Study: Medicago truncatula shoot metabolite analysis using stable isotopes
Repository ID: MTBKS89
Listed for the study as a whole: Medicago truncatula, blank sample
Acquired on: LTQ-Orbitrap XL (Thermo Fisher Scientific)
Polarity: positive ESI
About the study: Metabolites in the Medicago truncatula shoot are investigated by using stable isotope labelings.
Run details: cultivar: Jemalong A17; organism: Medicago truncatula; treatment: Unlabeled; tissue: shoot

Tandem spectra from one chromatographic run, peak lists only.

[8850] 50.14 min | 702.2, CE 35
	355.2	45
	371.0	51
	423.3	32
	429.2	100
	445.1	76
	589.5	60
	666.1	39
	666.8	49
	683.4	35
	684.5	36

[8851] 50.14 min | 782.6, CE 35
	502.6	7
	520.7	3
	597.8	3
	598.5	13
	599.6	10
	721.4	10
	722.5	100
	723.5	33
	764.6	5

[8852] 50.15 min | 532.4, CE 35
	375.3	8
	431.2	60
	487.3	100

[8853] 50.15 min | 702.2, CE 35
	371.1	41
	429.1	97
	430.2	46
	445.0	100
	446.0	43
	645.7	46
	666.6	83
	667.7	83
	684.4	85
	685.4	74

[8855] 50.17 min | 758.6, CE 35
	502.6	63
	529.4	35
	561.5	41
	599.5	100
	600.6	55
	669.5	33
	712.6	34
	738.7	38
	739.6	44
	741.5	38

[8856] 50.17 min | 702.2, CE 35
	281.2	28
	355.2	39
	367.4	35
	371.0	58
	429.1	74
	445.0	100
	589.7	41
	643.5	39
	666.6	94
	683.7	44

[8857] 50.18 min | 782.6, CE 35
	502.4	15
	520.4	9
	590.6	3
	598.6	18
	599.5	7
	721.8	29
	722.5	100
	723.5	39
	763.5	7
	764.8	10

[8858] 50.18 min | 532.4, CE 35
	375.3	8
	431.2	59
	487.3	100

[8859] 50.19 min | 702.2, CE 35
	335.3	44
	391.2	39
	428.9	58
	430.2	46
	445.0	38
	446.1	51
	644.6	38
	667.9	52
	684.5	53
	685.4	100

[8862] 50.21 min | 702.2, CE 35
	267.2	20
	341.1	29
	355.1	30
	367.4	21
	371.2	64
	429.1	100
	445.1	63
	589.6	58
	666.8	100
	683.6	50

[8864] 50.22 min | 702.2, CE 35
	281.1	39
	429.0	68
	430.1	51
	445.0	81
	446.2	39
	590.5	50
	666.5	50
	667.6	69
	684.5	46
	685.4	100

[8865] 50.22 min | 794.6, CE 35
	522.6	22
	537.7	18
	575.5	21
	615.7	97
	732.5	21
	735.0	25
	735.6	100
	749.7	62
	775.7	26
	776.7	50

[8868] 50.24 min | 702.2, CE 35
	341.2	32
	355.2	47
	371.0	48
	429.1	100
	445.1	90
	589.5	67
	666.0	27
	666.8	97
	683.4	50
	684.4	31

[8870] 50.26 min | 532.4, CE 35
	375.3	7
	431.3	57
	487.3	100

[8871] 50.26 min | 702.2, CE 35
	335.4	36
	371.0	53
	391.3	45
	429.0	87
	430.1	41
	445.1	45
	446.0	50
	667.7	60
	684.7	43
	685.4	100

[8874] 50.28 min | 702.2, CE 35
	367.5	30
	371.1	42
	429.0	91
	445.0	100
	589.4	65
	603.7	28
	643.5	36
	666.6	88
	683.5	40
	684.5	40

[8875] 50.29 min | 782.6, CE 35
	502.5	13
	520.4	6
	598.6	9
	599.5	5
	722.3	100
	722.9	5
	723.5	23
	763.6	6
	764.5	7

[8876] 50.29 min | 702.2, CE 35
	356.1	42
	429.3	73
	430.3	58
	445.1	75
	446.1	61
	644.8	50
	667.7	84
	670.6	40
	684.5	85
	685.5	100

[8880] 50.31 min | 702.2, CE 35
	267.2	35
	341.1	35
	371.1	40
	429.1	100
	445.0	89
	589.5	53
	666.2	63
	666.9	37
	683.5	45
	684.5	35

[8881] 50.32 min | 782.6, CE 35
	502.5	18
	520.4	11
	585.7	3
	598.6	18
	599.6	6
	721.7	16
	722.5	100
	723.5	34
	763.6	6
	764.6	5

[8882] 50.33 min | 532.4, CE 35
	375.3	7
	431.2	58
	487.2	100

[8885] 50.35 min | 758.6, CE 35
	496.4	20
	529.5	100
	561.3	77
	599.5	50
	600.5	24
	691.4	16
	705.4	91
	723.0	43
	739.4	29
	741.5	25

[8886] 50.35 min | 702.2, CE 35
	355.2	36
	371.0	49
	391.4	18
	423.4	24
	429.1	100
	445.0	90
	589.4	40
	665.8	22
	666.5	63
	683.6	46

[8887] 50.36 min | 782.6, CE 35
	502.5	18
	520.3	8
	598.6	12
	599.5	6
	721.5	9
	722.4	100
	723.5	38
	763.5	6
	764.6	6

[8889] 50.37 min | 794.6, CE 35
	514.3	34
	517.4	54
	519.6	25
	521.5	22
	522.5	52
	597.5	20
	611.6	21
	615.4	100
	735.5	90
	748.9	32

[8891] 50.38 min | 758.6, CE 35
	502.5	14
	529.5	100
	560.9	18
	561.5	71
	599.6	33
	600.6	28
	673.3	14
	705.4	91
	723.1	50
	741.3	12

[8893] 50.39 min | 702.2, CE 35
	355.2	33
	367.4	35
	371.1	45
	428.9	80
	445.2	100
	589.5	81
	603.5	36
	666.8	74
	683.5	60
	684.5	40

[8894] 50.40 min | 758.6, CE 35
	281.2	64
	282.3	41
	478.6	94
	496.4	72
	502.7	100
	529.5	46
	601.7	45
	646.5	70
	670.4	45
	741.7	64

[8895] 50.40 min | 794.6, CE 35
	514.5	49
	517.3	35
	519.4	64
	521.4	30
	522.5	100
	615.6	92
	682.3	30
	735.5	77
	748.7	27
	776.6	55

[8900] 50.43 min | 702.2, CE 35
	355.3	20
	367.3	28
	371.3	23
	429.1	68
	445.0	68
	589.5	100
	603.6	25
	666.6	34
	683.6	43
	684.7	30

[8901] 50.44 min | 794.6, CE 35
	513.4	36
	517.4	54
	519.4	89
	521.5	48
	522.5	55
	538.4	32
	597.6	38
	615.6	100
	735.3	87
	776.5	70

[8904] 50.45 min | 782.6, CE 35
	502.6	15
	520.5	12
	597.5	3
	598.5	21
	599.5	5
	721.8	39
	722.5	100
	723.5	34
	763.7	8
	764.6	10

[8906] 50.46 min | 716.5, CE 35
	575.5	100
	653.4	14
	698.4	5

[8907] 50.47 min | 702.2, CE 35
	335.3	24
	367.3	19
	371.1	22
	429.0	44
	445.0	36
	589.6	100
	603.5	27
	643.6	15
	666.6	36
	683.5	44

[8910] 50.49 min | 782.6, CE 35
	502.5	18
	520.5	9
	536.5	4
	598.4	17
	721.7	14
	722.5	100
	723.5	19
	763.5	8
	764.6	9
	765.8	4

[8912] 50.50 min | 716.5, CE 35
	575.5	100
	653.4	18
	698.4	3

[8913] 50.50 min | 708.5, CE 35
	607.4	13
	663.4	100

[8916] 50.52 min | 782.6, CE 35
	502.3	10
	520.5	8
	597.7	7
	598.6	13
	599.5	9
	721.5	10
	722.5	100
	723.4	28
	763.6	9
	764.5	12

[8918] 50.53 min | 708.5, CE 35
	607.4	13
	663.4	100

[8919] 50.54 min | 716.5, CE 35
	575.6	100
	653.5	19
	698.5	4

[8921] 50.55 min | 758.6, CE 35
	496.5	11
	511.4	22
	529.4	100
	561.3	60
	599.5	39
	600.5	14
	673.4	11
	705.5	74
	723.0	29
	724.0	12

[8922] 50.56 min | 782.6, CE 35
	502.4	20
	520.4	7
	597.6	4
	598.6	13
	599.5	6
	721.7	33
	722.4	100
	723.5	25
	763.9	12
	764.8	9

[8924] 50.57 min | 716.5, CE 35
	575.5	100
	653.5	17
	698.4	5

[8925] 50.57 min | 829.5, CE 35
	333.3	27
	519.4	100
	520.6	6
	551.4	61
	552.3	3
	667.6	4
	759.5	7

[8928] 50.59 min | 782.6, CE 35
	502.3	11
	520.3	9
	598.0	8
	598.6	12
	599.5	7
	721.7	17
	722.6	100
	723.5	22
	763.7	7
	764.6	11

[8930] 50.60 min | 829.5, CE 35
	333.4	26
	519.4	100
	520.3	5
	551.4	62
	667.6	3
	759.6	6

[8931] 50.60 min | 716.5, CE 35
	575.6	100
	653.6	12

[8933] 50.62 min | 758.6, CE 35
	478.5	14
	511.4	16
	529.5	100
	561.4	45
	599.5	55
	600.6	20
	691.4	14
	705.6	37
	723.4	14
	739.7	13

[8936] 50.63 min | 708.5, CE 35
	607.3	14
	663.4	100

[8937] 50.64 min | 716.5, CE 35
	575.5	100
	653.5	14
	698.4	5

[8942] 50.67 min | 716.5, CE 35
	575.5	100
	653.5	18
	698.4	5

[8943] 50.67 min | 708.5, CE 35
	607.3	14
	663.3	100

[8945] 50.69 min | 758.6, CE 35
	496.4	27
	502.4	22
	529.5	89
	561.4	53
	599.4	100
	600.6	63
	645.6	34
	705.3	37
	739.7	31
	740.7	32

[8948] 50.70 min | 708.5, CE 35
	607.3	14
	663.4	100

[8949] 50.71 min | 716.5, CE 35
	575.5	100
	652.9	4
	653.6	14
	698.6	5

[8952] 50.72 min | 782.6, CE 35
	502.5	13
	520.3	3
	598.5	8
	599.5	8
	669.7	3
	670.7	5
	721.0	5
	722.3	100
	723.5	44
	764.7	9

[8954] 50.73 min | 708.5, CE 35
	607.4	14
	663.4	100

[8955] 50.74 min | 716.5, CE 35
	575.5	100
	652.8	3
	653.5	24
	697.6	3
	698.5	6

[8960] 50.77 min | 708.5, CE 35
	607.3	14
	663.3	100

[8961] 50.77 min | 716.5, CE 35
	575.5	100
	653.4	29
	698.2	6
